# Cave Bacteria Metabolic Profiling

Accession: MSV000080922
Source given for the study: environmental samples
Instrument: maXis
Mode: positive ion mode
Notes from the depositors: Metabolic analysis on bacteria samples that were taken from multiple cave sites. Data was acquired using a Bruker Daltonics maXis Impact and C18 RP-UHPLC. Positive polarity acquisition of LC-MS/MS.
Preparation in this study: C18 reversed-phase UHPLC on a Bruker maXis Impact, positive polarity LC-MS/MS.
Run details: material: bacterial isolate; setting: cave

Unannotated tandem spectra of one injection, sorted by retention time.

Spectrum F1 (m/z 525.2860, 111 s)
m/z          intensity
=========================
84.0828      243
110.0722     372
120.0793     466
129.1033     289
130.0857     333
140.0676     220
167.0477     220
201.1271     241
244.1644     556
251.1552     266
341.2172     1000
342.2203     433
436.2146     238
525.2811     218

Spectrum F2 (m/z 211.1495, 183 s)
m/z          intensity
=========================
86.0985      96
98.0627      238
110.0737     58
114.0944     90
127.0898     56
137.0739     56
138.1312     357
139.1350     65
153.0690     179
154.0779     1000
155.0815     84
155.1587     83
183.1538     245
211.1492     277

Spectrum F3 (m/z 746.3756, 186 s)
m/z          intensity
=========================
129.1063     68
217.1396     507
226.1613     141
244.1726     893
245.1757     88
259.0825     141
315.1752     126
356.1366     85
475.2143     85
488.2997     127
682.3745     514
683.3773     202
743.4207     110
746.3745     1000

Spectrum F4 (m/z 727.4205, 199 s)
m/z          intensity
=========================
155.0863     148
186.1295     151
214.1252     49
256.1373     63
284.1332     822
285.1355     97
300.1643     41
369.2237     168
397.2200     399
398.2225     86
514.3032     1000
515.3055     258
516.3065     45
727.4185     56

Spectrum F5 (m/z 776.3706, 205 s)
m/z          intensity
=========================
136.0800     235
197.1341     101
203.1088     1000
204.1116     88
225.1304     116
245.1208     76
340.1602     499
341.1633     78
366.1760     74
383.2029     232
411.1992     613
412.2023     134
574.2666     124
773.4509     73

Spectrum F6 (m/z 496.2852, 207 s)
m/z          intensity
=========================
155.0840     72
169.0626     95
183.0792     257
183.1525     1000
184.1554     109
211.1479     85
215.1433     70
238.1228     124
266.1182     844
267.1197     79
328.2273     61
351.2082     726
352.2109     176
379.2040     77

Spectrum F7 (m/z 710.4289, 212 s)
m/z          intensity
=========================
199.1139     177
209.0985     203
215.1456     1000
272.1680     480
280.1735     416
308.1691     220
326.1797     318
385.2563     187
393.2611     288
421.2554     236
439.2672     250
478.2783     222
496.2903     176
710.4275     543

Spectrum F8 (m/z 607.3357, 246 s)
m/z          intensity
=========================
136.0758     229
155.0821     207
183.1498     202
185.1650     166
211.1456     94
213.0875     276
213.1603     186
217.1340     225
230.1142     1000
231.1181     114
245.1279     165
252.1348     143
337.2235     321
365.2184     164

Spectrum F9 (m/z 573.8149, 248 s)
m/z          intensity
=========================
120.0805     89
171.1500     648
172.1534     80
199.1457     173
217.1343     188
229.1555     94
245.1284     110
425.2105     122
426.2187     317
426.7211     121
474.7462     1000
475.2474     430
475.7477     139
508.2447     85

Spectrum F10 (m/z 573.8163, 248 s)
m/z          intensity
=========================
126.0558     122
171.1506     844
172.1545     115
199.1458     247
217.1353     247
229.1562     136
245.1293     140
342.1820     139
425.2114     215
426.2189     417
426.7206     205
474.7470     1000
475.2483     619
475.7479     202

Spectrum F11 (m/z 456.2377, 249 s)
m/z          intensity
=========================
110.0718     95
116.0717     66
119.0504     87
129.1046     68
136.0764     1000
137.0794     126
195.0744     63
217.1341     100
229.1567     167
235.1467     214
292.1270     178
383.2294     78
405.2157     69
439.1974     218

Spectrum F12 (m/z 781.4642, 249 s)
m/z          intensity
=========================
116.0734     259
120.0813     269
155.0825     309
159.0902     258
211.1454     311
215.1416     536
229.1540     1000
230.1152     660
244.1317     709
245.1191     515
383.2295     386
428.2173     482
464.2245     323
583.3269     341

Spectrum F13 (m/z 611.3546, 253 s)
m/z          intensity
=========================
120.0825     114
169.1356     214
197.1313     370
217.1364     96
245.1167     1000
246.1201     136
296.2004     274
342.1841     205
395.2690     160
427.2733     80
455.2697     156
472.2953     68
492.3226     85
583.3295     191

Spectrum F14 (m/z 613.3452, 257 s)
m/z          intensity
=========================
169.1315     403
171.1483     584
197.1272     633
199.1424     1000
201.1210     504
212.1006     407
217.1323     385
227.1009     562
245.1135     888
296.1953     384
342.1772     660
344.1773     526
455.2614     401
583.3168     596

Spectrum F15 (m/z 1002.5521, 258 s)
m/z          intensity
=========================
213.1558     87
217.1311     69
229.1522     199
245.1253     78
286.1725     78
376.2177     59
383.2235     1000
384.2262     176
620.3339     82
627.3405     431
628.3447     158
790.4001     137
791.4075     62
1002.5516    403

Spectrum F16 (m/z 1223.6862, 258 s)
m/z          intensity
=========================
342.1756     119
344.1788     118
455.2568     164
472.2346     120
583.3151     450
584.3181     170
752.4587     259
753.4620     126
880.5156     739
881.5167     364
926.4860     1000
927.4890     495
928.4926     139
1223.6873    938

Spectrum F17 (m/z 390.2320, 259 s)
m/z          intensity
=========================
91.0541      109
110.0700     191
120.0785     392
130.0606     152
132.0791     710
184.0722     126
188.1406     1000
189.1451     167
217.1702     100
231.1461     291
245.1615     339
277.1511     559
331.6672     303
332.1685     125

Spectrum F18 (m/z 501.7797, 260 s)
m/z          intensity
=========================
120.0796     399
127.0855     146
136.0736     501
155.0794     467
183.1460     184
185.1615     636
213.1568     296
217.1301     612
229.1517     1000
233.1252     207
245.1256     417
286.1715     243
383.2227     275
399.1942     178

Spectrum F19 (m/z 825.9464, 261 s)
m/z          intensity
=========================
197.1257     259
199.1050     255
227.0999     613
229.1153     184
230.1109     428
296.1928     310
331.1564     240
344.1765     1000
345.1796     244
455.2584     190
583.3162     434
584.3188     176
707.3980     222
725.4084     417

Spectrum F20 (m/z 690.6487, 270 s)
m/z          intensity
=========================
120.0764     398
226.1090     520
269.0949     428
278.1377     297
296.1471     322
323.1565     281
331.1479     559
363.1630     251
380.1530     221
397.1493     214
428.1969     1000
429.1985     279
485.2243     211
673.3137     224

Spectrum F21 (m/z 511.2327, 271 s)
m/z          intensity
=========================
110.0644     57
129.0963     53
130.0589     162
131.0616     54
136.0690     42
155.0731     49
227.1078     974
228.1109     179
229.1421     153
245.1133     59
255.1012     1000
256.1041     202
283.0951     237

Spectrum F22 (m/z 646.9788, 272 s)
m/z          intensity
=========================
110.0685     392
120.0781     697
155.0829     292
183.1440     291
195.1101     314
216.0922     336
226.1140     862
266.1159     718
278.1414     439
323.1634     432
331.1510     778
363.1693     510
420.2090     395
428.2034     1000

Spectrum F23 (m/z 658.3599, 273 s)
m/z          intensity
=========================
120.0780     307
183.1452     350
195.1067     385
197.1197     309
209.0871     315
211.1383     332
229.1499     579
244.1223     748
245.1069     1000
278.1427     327
296.1531     305
341.1717     740
342.1710     344
455.2513     331

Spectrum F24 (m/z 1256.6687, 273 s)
m/z          intensity
=========================
226.1102     174
245.1070     1000
246.1076     250
340.1522     206
355.1519     224
373.1648     178
409.2247     162
523.2281     163
583.3055     630
653.3453     326
655.3457     190
827.4038     729
828.4112     315
926.4603     180

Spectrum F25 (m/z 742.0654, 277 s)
m/z          intensity
=========================
141.1027     211
155.1180     302
183.1131     237
183.1505     345
200.1396     1000
211.1427     227
215.1358     156
227.1029     199
228.1346     254
229.1533     281
268.1663     156
308.1972     160
326.2065     178
666.3516     387

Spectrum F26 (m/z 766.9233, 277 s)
m/z          intensity
=========================
169.1331     669
199.1065     514
227.1034     579
229.1167     402
229.1541     375
310.1411     676
344.1813     1000
381.2152     525
409.2084     993
455.2634     333
508.2750     971
509.2761     322
583.3237     794
607.3445     370

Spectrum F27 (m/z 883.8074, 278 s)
m/z          intensity
=========================
173.1287     596
226.1193     696
227.1039     670
229.1171     248
229.1575     234
230.1135     262
340.1616     1000
344.1831     958
345.1847     263
360.1849     254
425.2531     244
453.2470     848
653.3616     287
817.1053     298

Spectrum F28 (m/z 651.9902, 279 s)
m/z          intensity
=========================
183.1496     533
195.1138     466
199.1063     417
234.1088     384
245.1275     467
278.1479     491
296.1571     404
331.1588     461
341.1808     372
363.1788     564
395.2262     399
419.7178     423
428.2119     1000
429.2123     432

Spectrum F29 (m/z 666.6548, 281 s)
m/z          intensity
=========================
110.0698     261
120.0801     294
147.0757     272
213.0859     196
229.1522     242
244.1253     1000
245.1269     232
269.1046     216
278.1443     293
296.1548     239
326.1690     260
341.1781     950
342.1809     224
388.6627     212

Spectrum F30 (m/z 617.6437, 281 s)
m/z          intensity
=========================
110.0696     333
120.0796     374
130.0472     266
147.0751     318
183.1489     336
229.1531     412
244.1253     857
245.1297     365
266.1223     520
278.1452     384
296.1581     389
315.1454     337
341.1789     1000
363.1717     345

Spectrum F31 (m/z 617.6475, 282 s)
m/z          intensity
=========================
120.0793     393
155.1169     215
183.1487     217
229.1532     574
235.1158     380
244.1271     1000
278.1457     277
296.1589     211
315.1492     212
341.1776     646
342.1843     242
363.1745     219
395.2254     200
573.3061     310

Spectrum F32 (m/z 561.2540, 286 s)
m/z          intensity
=========================
110.0698     247
120.0804     227
129.1021     422
183.1501     305
217.1281     226
229.1532     375
244.1330     279
394.1938     248
394.6950     296
441.2186     479
441.7171     240
525.2639     324
525.7616     214
561.2505     1000

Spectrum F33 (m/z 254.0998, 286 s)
m/z          intensity
=========================
87.0429      96
110.0728     143
154.0632     313
155.0695     105
156.0659     79
181.0757     1000
182.0570     68
182.0786     201
209.0705     616
209.1036     60
210.0768     87
227.0817     688
228.0851     124
237.0672     74

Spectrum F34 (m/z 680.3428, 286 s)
m/z          intensity
=========================
110.0727     230
120.0781     216
129.1026     271
155.0910     255
183.1480     584
229.1566     396
235.1153     294
278.1522     232
296.1586     258
326.2078     218
327.1459     1000
328.1481     241
355.1427     521
452.1937     221

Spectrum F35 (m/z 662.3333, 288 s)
m/z          intensity
=========================
110.0717     178
120.0799     267
147.0754     282
227.1021     180
244.1287     949
245.1281     181
266.1235     162
278.1475     281
296.1568     245
341.1798     1000
342.1845     220
363.1786     156
397.1628     275
485.2366     141

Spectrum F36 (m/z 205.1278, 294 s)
m/z          intensity
=========================
77.0389      97
79.0504      75
83.0105      85
98.9879      70
100.0886     67
101.0554     114
103.0518     97
105.0323     72
105.0686     1000
106.0684     189
107.0835     73
122.1005     73
138.0884     70
157.1235     74

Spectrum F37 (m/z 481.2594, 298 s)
m/z          intensity
=========================
87.0559      107
110.0710     252
120.0794     91
136.0773     113
159.0738     117
172.0950     96
173.1271     150
239.1149     111
254.1415     113
286.1894     111
303.2027     148
412.3009     90
451.2679     117
481.2591     1000

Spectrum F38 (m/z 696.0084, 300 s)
m/z          intensity
=========================
120.0812     313
195.1145     221
216.0948     207
229.1558     204
278.1501     317
331.1625     365
333.1564     208
363.1773     227
367.2340     306
395.2297     212
413.1631     298
428.2128     1000
493.2397     208
573.3151     254

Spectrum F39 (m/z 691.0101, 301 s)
m/z          intensity
=========================
120.0805     389
195.1126     231
234.1096     188
269.1051     392
278.1518     285
331.1617     421
363.1794     183
380.1709     187
395.2275     188
397.1652     196
428.2148     1000
429.2158     251
673.3355     211
682.3456     246

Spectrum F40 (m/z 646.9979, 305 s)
m/z          intensity
=========================
110.0713     317
120.0821     339
195.1144     332
226.1191     408
235.1198     331
266.1268     511
278.1500     336
296.1622     343
323.1715     318
331.1620     481
363.1761     452
428.2137     1000
429.2132     393
558.7972     255

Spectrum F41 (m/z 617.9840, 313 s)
m/z          intensity
=========================
110.0716     214
120.0816     324
147.0789     240
235.1178     402
244.1292     1000
249.0970     170
266.1257     325
278.1511     229
296.1593     308
341.1814     768
342.1833     212
363.1755     316
395.2314     274
558.2883     204

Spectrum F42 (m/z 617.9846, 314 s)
m/z          intensity
=========================
110.0716     301
120.0796     422
147.0773     206
195.1124     351
235.1190     335
244.1280     1000
245.1319     207
259.1392     212
266.1264     441
278.1473     321
341.1783     974
363.1735     292
395.2257     238
419.7173     227

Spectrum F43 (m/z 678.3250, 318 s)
m/z          intensity
=========================
116.0702     104
183.1498     907
211.1438     568
229.1541     93
240.0415     111
258.0512     307
323.1748     81
325.1296     1000
326.1326     145
326.2057     287
353.1245     539
354.1252     171
450.1792     136
451.1787     91

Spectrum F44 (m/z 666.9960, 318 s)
m/z          intensity
=========================
101.0716     246
110.0717     249
120.0785     340
130.0495     280
195.1165     390
244.1286     890
278.1478     366
341.1823     1000
342.1871     469
363.1768     246
388.1726     266
428.2070     251
451.2055     237
493.2373     242

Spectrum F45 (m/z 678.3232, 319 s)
m/z          intensity
=========================
116.0714     245
183.1494     777
211.1438     892
212.1430     138
229.1518     140
240.0395     158
258.0514     273
266.1213     143
325.1285     1000
326.1301     221
326.2070     367
353.1241     676
354.1271     178
450.1779     184

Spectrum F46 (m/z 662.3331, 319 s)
m/z          intensity
=========================
120.0795     369
147.0756     259
195.1118     192
227.1015     177
235.1188     166
244.1293     686
245.1331     174
269.1057     379
278.1503     200
296.1566     267
341.1807     1000
342.1844     386
397.1652     180
485.2460     211

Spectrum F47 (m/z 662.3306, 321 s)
m/z          intensity
=========================
120.0811     310
147.0764     179
195.1122     168
235.1187     223
244.1285     625
245.1317     234
269.1047     266
278.1524     210
296.1601     147
341.1812     1000
380.1681     163
380.6742     154
471.2362     151
632.8104     147

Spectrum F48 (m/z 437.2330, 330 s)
m/z          intensity
=========================
65.0391      138
110.0723     222
110.0863     176
120.0940     150
129.1032     199
130.0632     175
167.1128     155
187.1180     140
205.0459     155
246.9849     136
341.2185     140
344.1269     175
352.1566     145
437.2345     1000

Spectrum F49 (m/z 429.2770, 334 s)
m/z          intensity
=========================
110.0721     52
110.0876     61
115.0855     75
116.0705     54
129.0979     110
133.0613     61
158.0832     84
172.0988     70
188.1411     71
255.1119     56
267.1647     62
331.1091     58
387.2292     128
429.2771     1000

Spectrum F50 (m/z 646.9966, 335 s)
m/z          intensity
=========================
110.0708     642
120.0800     625
235.1206     517
266.1242     637
278.1506     625
296.1589     537
323.1699     479
331.1618     722
363.1791     471
419.7161     467
428.2125     1000
468.2481     605
567.2917     467
616.8290     564

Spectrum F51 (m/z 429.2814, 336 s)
m/z          intensity
=========================
110.0716     107
129.0997     99
130.0472     89
133.0675     141
134.0721     64
143.1228     63
151.0830     70
155.8875     76
172.0960     102
239.1144     74
358.7422     62
387.2351     147
427.3467     77
429.2820     1000

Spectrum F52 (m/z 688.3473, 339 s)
m/z          intensity
=========================
183.1492     664
211.1426     729
212.1426     221
217.0809     243
268.0711     300
269.1060     243
278.1535     252
296.1616     212
335.1493     1000
363.1471     438
428.2179     390
460.1930     234
485.2365     239
682.3514     212

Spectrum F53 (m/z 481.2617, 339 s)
m/z          intensity
=========================
88.0375      67
129.0725     80
129.1012     116
158.0847     65
172.0973     176
213.0982     71
262.9469     68
287.1419     66
291.1575     66
301.8224     65
319.0986     81
335.1575     72
377.1280     74
481.2630     1000

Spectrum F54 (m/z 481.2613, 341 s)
m/z          intensity
=========================
86.0992      141
106.0512     141
110.0713     193
118.0038     130
129.1048     183
130.0684     137
163.9285     137
166.0656     137
172.0957     183
180.1064     130
214.1577     127
251.1526     141
254.0999     176
481.2640     1000

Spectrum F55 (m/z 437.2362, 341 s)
m/z          intensity
=========================
102.9342     90
110.0722     222
114.0831     82
155.0913     97
158.1170     93
205.1550     89
232.9886     90
239.1020     91
240.0853     114
320.1537     82
334.1898     86
346.9738     81
422.2102     84
437.2331     1000

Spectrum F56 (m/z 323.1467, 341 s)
m/z          intensity
=========================
84.9629      136
107.0485     123
136.9511     111
151.0492     111
167.0772     123
168.0801     123
170.0159     116
203.9696     114
204.1485     108
209.0801     117
231.1325     125
251.1278     381
253.0837     125
323.1470     1000

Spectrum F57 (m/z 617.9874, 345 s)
m/z          intensity
=========================
104.0547     319
120.0832     448
183.1514     257
244.1304     1000
266.1295     343
278.1507     401
296.1636     379
314.6583     243
341.1809     839
342.1866     324
351.2001     244
363.1734     401
420.2209     288
468.2461     299

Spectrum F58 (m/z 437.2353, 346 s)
m/z          intensity
=========================
105.0364     116
113.0707     104
166.0864     100
167.0793     153
169.1308     111
186.1157     103
203.1020     110
203.8535     103
217.8743     107
268.1231     119
276.1566     143
298.0564     106
313.2139     104
437.2366     1000

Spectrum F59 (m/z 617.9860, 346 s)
m/z          intensity
=========================
110.0725     399
120.0820     385
147.0785     206
183.1491     214
244.1306     1000
245.1314     191
266.1250     222
278.1509     251
296.1623     202
339.2039     192
341.1819     702
363.1805     380
405.7258     196
526.2699     308

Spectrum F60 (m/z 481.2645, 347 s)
m/z          intensity
=========================
87.0458      99
129.1030     127
172.0992     125
229.1545     102
235.1269     96
245.9723     92
251.9882     96
254.1044     152
263.1104     98
292.1217     100
386.2193     99
392.1210     94
458.2725     112
481.2637     1000
